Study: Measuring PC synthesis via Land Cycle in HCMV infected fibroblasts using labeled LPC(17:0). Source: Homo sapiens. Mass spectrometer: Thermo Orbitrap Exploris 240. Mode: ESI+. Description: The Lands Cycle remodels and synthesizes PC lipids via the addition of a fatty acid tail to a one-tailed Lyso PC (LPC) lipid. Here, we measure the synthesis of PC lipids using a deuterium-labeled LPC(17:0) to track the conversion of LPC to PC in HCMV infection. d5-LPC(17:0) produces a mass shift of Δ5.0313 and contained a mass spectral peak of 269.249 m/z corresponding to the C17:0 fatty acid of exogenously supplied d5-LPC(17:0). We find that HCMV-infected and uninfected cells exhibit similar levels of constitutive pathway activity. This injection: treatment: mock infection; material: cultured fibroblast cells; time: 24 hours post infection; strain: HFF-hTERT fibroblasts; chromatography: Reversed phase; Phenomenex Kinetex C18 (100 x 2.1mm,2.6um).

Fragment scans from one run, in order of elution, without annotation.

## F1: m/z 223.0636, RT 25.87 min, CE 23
223.0634 100, 155.8183 18, 209.0259 18, 111.8409 15, 82.9105 15,
85.0453 15, 72.0605 15, 174.8799 14

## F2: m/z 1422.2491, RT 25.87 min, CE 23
1409.3636 100, 782.2951 85, 418.3185 82, 1108.5159 80, 259.0266 79

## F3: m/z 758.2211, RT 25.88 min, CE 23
299.0617 100, 429.0877 70, 355.0700 52, 503.1076 52, 281.0509 46,
415.0365 38, 359.0292 35, 239.0953 21, 221.0846 16, 149.0450 13,
228.9647 11, 167.0558 10, 758.2172 10, 295.1031 9, 341.0193 8,
103.9036 6, 677.0504 6, 516.2995 6

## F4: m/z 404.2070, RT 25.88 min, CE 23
203.0856 100, 235.9596 19, 344.0563 18, 66.0102 16

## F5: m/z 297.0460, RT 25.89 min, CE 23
203.0859 100, 297.0459 51, 228.9629 39, 163.0993 21, 100.0261 20,
200.1391 19, 50.9937 19, 109.0078 18, 269.9125 18, 90.0458 18,
234.8959 17

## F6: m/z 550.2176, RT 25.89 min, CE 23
447.8952 100, 303.8673 98, 133.0702 98, 147.9399 97, 397.2763 95,
262.0790 94, 414.1169 93, 464.7418 93, 128.8545 93, 365.0086 88,
540.3797 87, 531.2076 86, 195.8907 86

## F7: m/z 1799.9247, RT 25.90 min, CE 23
202.0892 100, 643.5170 63, 1548.0660 59, 1172.9598 57, 511.1462 56,
153.5154 56, 152.7552 55, 1789.3683 49, 267.8868 47

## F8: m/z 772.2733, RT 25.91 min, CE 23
594.5106 100, 356.4498 82, 377.4503 82

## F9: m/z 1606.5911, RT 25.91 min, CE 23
202.0891 100, 155.0076 92, 1072.7793 80, 228.9726 77, 649.4233 75,
198.9710 73, 337.4900 71, 520.4442 71, 174.5885 68, 167.0360 63

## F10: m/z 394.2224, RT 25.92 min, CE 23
203.0852 100, 228.9704 37, 228.9583 24, 235.8616 20, 304.7027 20

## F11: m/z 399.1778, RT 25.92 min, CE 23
399.1776 100, 156.0140 3, 228.9709 3, 228.9583 2, 73.9627 2

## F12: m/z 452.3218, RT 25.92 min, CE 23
228.9683 100, 361.4060 54, 236.2551 50, 387.2079 50, 227.2020 50

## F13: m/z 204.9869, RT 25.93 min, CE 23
204.9870 100, 88.9782 15, 197.2148 10, 120.1389 8

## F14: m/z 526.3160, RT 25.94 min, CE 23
202.0893 100, 228.9615 68, 283.7021 62, 165.8081 58, 187.0718 58,
198.9680 57, 255.7793 54, 457.9115 54, 302.9738 52, 152.1661 52

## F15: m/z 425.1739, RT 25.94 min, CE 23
425.1751 100, 82.0959 33, 368.0970 32, 414.3123 31

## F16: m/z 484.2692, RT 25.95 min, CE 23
484.2758 100, 241.9187 37, 275.0710 35, 296.0189 31, 407.8502 31,
66.0573 31

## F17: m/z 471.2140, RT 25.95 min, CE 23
471.2166 100, 202.0893 27, 361.7537 20, 441.2958 19, 256.9941 17,
91.1104 14

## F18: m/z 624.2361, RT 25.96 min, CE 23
202.0892 100, 228.9671 93, 104.0816 66, 547.8368 63, 248.7852 61,
600.2985 57, 88.0315 56, 437.6928 52, 614.9016 52, 434.0390 52,
113.1500 48, 155.0336 47

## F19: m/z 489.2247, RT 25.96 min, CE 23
489.2243 100, 400.9837 7, 74.8744 5, 151.8420 5

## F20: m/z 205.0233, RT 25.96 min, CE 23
205.0229 100, 88.9781 15, 73.9676 9, 84.1099 8, 106.0349 8

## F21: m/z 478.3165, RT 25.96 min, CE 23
202.0892 100, 141.9138 57, 443.1695 55, 90.0241 54, 133.0081 52,
253.7552 51, 405.1104 50, 187.1325 48, 202.8679 48, 439.1320 46

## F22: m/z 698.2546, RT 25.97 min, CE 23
228.9645 100, 239.0949 87, 179.0608 64, 590.9210 63, 570.7344 56,
348.1645 56, 534.9790 55, 553.4085 52, 87.9941 52, 285.7546 52,
295.1043 51, 141.9442 51, 140.8382 51, 114.0001 49, 105.8464 46,
128.1646 46

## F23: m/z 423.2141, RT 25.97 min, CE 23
423.2140 100, 228.9689 8, 227.0432 6, 298.1338 6, 60.9606 6,
114.0408 5, 72.0724 5, 76.8882 4

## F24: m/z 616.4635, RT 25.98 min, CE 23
228.9695 100, 589.5762 92, 67.9280 79, 321.0153 73

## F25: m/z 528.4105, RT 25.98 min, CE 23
202.0892 100, 472.4046 62, 418.0783 56, 457.7414 55

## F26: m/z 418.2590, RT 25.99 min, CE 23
99.0802 100, 228.9622 97, 116.0969 91, 71.0237 89, 355.1402 86,
184.7793 85, 209.7843 82

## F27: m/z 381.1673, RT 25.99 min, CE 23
381.1668 100, 228.9676 9, 85.9395 7, 58.0828 6, 86.9102 5,
87.0660 5

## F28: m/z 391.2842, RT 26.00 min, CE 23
271.2532 100, 159.0970 82, 210.9678 81, 388.8914 80, 115.0115 78,
52.9538 76, 123.9577 71, 58.0812 70

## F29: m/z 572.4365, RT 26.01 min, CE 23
383.0772 100, 351.0858 99, 397.7454 94, 92.9079 91, 69.9861 88,
375.8150 84

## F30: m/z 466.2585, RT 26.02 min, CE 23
74.4082 100, 60.9347 95, 88.8729 85, 94.8842 83

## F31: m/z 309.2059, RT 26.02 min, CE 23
203.0851 100, 228.9687 92, 273.0278 19, 84.1117 19, 257.0960 19,
113.0503 18, 162.0816 18, 292.1408 17

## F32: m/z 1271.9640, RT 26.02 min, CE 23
202.0894 100, 881.7418 68, 775.5046 66, 878.1740 59, 758.0582 57,
828.4897 53, 991.8723 51

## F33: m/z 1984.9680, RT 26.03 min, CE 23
202.0892 100, 975.3446 62, 228.9612 61, 759.2949 59, 488.2531 58,
1208.8889 58, 286.8128 56, 1083.8748 56, 1336.6477 56, 343.9803 56,
288.9805 54, 699.9787 53, 648.1650 53, 224.7824 51

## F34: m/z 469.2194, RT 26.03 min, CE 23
469.2195 100, 349.8575 33, 318.2808 29, 304.9809 28

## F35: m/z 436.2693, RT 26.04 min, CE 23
94.0689 100, 166.5031 96, 309.7746 83, 211.7096 79

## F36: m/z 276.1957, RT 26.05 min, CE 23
276.1952 100, 228.9662 95, 274.2782 71, 72.9654 64, 239.9027 62,
234.1848 61, 224.9109 61

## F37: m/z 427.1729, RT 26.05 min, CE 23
427.1722 100, 171.9261 25, 364.7091 22, 104.9474 20, 184.1898 19

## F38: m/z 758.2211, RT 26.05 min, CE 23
299.0615 100, 429.0890 81, 503.1075 77, 415.0362 52, 355.0695 47,
281.0509 44, 359.0277 43, 221.0845 22, 239.0954 21, 341.0190 14,
149.0452 11, 167.0553 10, 225.0431 10, 475.0021 7, 295.1029 6,
288.8421 6, 418.1184 6, 540.0707 6

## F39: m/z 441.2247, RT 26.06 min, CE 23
441.2244 100, 228.9674 6, 306.6923 4, 131.0803 4, 387.3524 3,
56.9991 3, 72.9094 3, 120.8945 3, 55.9946 3, 75.9608 3

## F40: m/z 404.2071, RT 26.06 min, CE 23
228.9630 100, 103.9126 76, 310.8940 74, 62.0568 70, 77.0907 66,
84.8877 66

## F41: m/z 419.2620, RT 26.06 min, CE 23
202.0894 100, 228.9692 76, 103.1423 66, 221.8129 60, 343.9971 60,
94.9577 60, 81.9529 59, 347.1952 55, 116.9911 52, 55.8899 49

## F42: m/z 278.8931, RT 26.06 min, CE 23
202.0776 100, 228.9685 21, 86.1000 21, 60.0848 17

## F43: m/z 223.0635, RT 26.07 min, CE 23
202.0781 100, 223.0640 89, 56.9216 19, 210.0694 19, 82.1181 17

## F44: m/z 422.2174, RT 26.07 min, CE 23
202.0780 100, 228.9618 95, 278.7753 18, 169.9713 18, 199.8052 15,
60.0705 14

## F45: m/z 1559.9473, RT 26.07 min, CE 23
202.0780 100, 957.8855 26, 1555.2535 22, 664.8046 20, 427.1143 19,
163.7544 19

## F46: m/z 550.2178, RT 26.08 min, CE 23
202.0782 100, 228.9658 24, 88.9783 18, 203.0816 17, 211.0179 14,
78.9575 14

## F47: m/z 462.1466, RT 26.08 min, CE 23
202.0777 100, 228.9642 48, 107.1327 17, 126.0191 16, 141.8755 15,
362.2663 15, 227.9667 14, 116.0008 13, 121.1230 12

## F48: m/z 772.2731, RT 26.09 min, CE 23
202.0779 100, 228.9725 45, 80.9480 15, 278.7108 15, 308.0359 14,
103.9317 14, 748.9836 13

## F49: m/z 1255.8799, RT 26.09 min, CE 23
202.0776 100, 228.9649 23, 1249.5303 20, 546.4265 19, 612.8185 18,
637.5107 17, 240.0887 16, 261.1342 15

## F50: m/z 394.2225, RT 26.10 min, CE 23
202.0781 100, 228.9691 34, 338.8565 17, 248.9141 16, 316.0319 16,
103.1312 16, 51.9563 15, 299.2190 14

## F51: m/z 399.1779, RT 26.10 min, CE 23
399.1778 100, 202.0777 9, 228.9706 6, 56.9650 3, 90.0110 2,
67.8831 2

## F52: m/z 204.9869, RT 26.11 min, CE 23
204.9869 100, 88.9781 10

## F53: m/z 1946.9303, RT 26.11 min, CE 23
228.9678 100, 1530.3398 74, 1176.8473 72, 878.0558 71, 775.1852 68,
1789.9576 67, 556.9818 66, 913.2742 66, 429.0379 64, 236.9349 63,
741.9588 62, 172.1179 62, 388.6485 62, 176.8991 53

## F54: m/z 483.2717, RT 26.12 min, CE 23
293.8688 100, 270.8627 98, 297.0829 87, 205.9278 86, 172.0912 83,
58.9401 82, 190.8717 81, 79.9912 80

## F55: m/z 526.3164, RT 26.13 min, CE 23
115.1312 100, 458.8705 100, 202.1187 99, 172.0170 98, 308.6843 95,
350.0807 88

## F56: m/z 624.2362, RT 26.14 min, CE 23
228.9703 100, 228.9582 68, 256.7378 67, 349.6864 65, 88.0514 63,
317.7941 63, 364.3992 62, 314.8511 58, 416.2143 56

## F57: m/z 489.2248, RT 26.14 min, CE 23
489.2250 100, 88.9783 7, 159.0142 6, 483.5259 6, 276.1633 6,
170.0412 6

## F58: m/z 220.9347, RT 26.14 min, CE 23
90.9767 100, 181.2044 24, 181.3552 21, 213.4025 20, 56.1593 20,
68.4420 19

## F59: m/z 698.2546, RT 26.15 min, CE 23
202.0893 100, 369.1226 82, 228.9635 81, 295.1019 71, 213.2347 57,
239.0956 56, 157.1445 55, 396.1454 55, 88.9781 53, 152.1877 52,
109.0229 49, 155.8969 47

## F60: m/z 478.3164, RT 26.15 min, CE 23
114.8583 100, 469.5112 90, 228.9698 81, 64.9411 78, 453.5244 78,
59.0735 74, 423.8422 71, 169.7890 71, 123.8921 70, 249.8476 70

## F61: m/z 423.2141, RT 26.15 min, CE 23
423.2142 100, 398.0510 6, 73.9670 5, 67.0617 5

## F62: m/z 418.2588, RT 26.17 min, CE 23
228.9612 100, 68.9158 60, 74.0716 59, 213.0699 56, 204.2333 47

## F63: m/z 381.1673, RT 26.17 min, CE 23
381.1671 100, 203.0857 34, 228.9659 9, 160.9062 7, 274.2806 7,
188.9721 7, 232.0691 6, 105.8547 6, 143.0822 6, 230.1043 6,
330.6530 6, 99.9585 6

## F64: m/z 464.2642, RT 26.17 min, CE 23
175.2162 100, 456.3811 100, 184.9794 97, 233.9135 95, 68.8820 85

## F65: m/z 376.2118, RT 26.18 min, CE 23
228.9624 100, 61.7680 87, 172.3857 82, 93.4481 73, 95.6412 71,
79.7466 66

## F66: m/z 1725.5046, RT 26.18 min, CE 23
228.9648 100, 1519.2894 79, 509.4019 76, 1417.8568 75, 915.6628 74,
509.9222 73, 397.0372 73, 609.2996 71, 1129.9642 70, 341.2209 69,
1398.9813 68, 493.2267 66

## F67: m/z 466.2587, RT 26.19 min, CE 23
124.5060 100, 275.6369 97, 74.6217 97, 87.3649 92, 201.2830 89,
135.4090 88, 54.9323 87, 115.5975 87, 51.9493 81, 174.8745 80,
85.1785 80

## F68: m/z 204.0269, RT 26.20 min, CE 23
204.0273 100, 202.0659 21, 202.0892 21, 199.8712 10, 127.1697 9

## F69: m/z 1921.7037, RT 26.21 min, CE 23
202.0892 100, 1141.2925 72, 832.7249 67, 228.9574 64, 823.3919 64,
470.3064 61, 175.7524 58, 225.4323 56, 587.1390 56, 429.2357 53,
184.3729 52, 300.7409 48

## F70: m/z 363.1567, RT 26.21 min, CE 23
363.1574 100, 228.9615 14, 246.2638 13, 258.0612 13, 147.8443 13,
335.0091 13, 98.1040 13, 61.9078 12, 142.8372 12, 143.0276 12,
126.8680 11

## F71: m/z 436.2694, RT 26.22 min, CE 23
228.9653 100, 139.1810 55, 112.8833 45, 166.9609 43, 61.0103 43,
162.1198 43, 153.8993 43

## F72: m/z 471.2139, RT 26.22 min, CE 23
471.2127 100, 202.0893 21, 174.9992 15, 93.8868 11

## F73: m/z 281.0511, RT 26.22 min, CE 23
281.0512 100, 244.7720 24

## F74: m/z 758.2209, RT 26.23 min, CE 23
299.0616 100, 503.1065 54, 429.0883 46, 415.0367 37, 359.0285 34,
281.0507 33, 355.0701 32, 221.0849 15, 149.0448 9, 167.0552 9,
239.0944 9, 202.0892 9, 341.0184 8, 758.2208 7, 372.7836 5,
116.9795 5, 228.9599 5, 242.1908 5
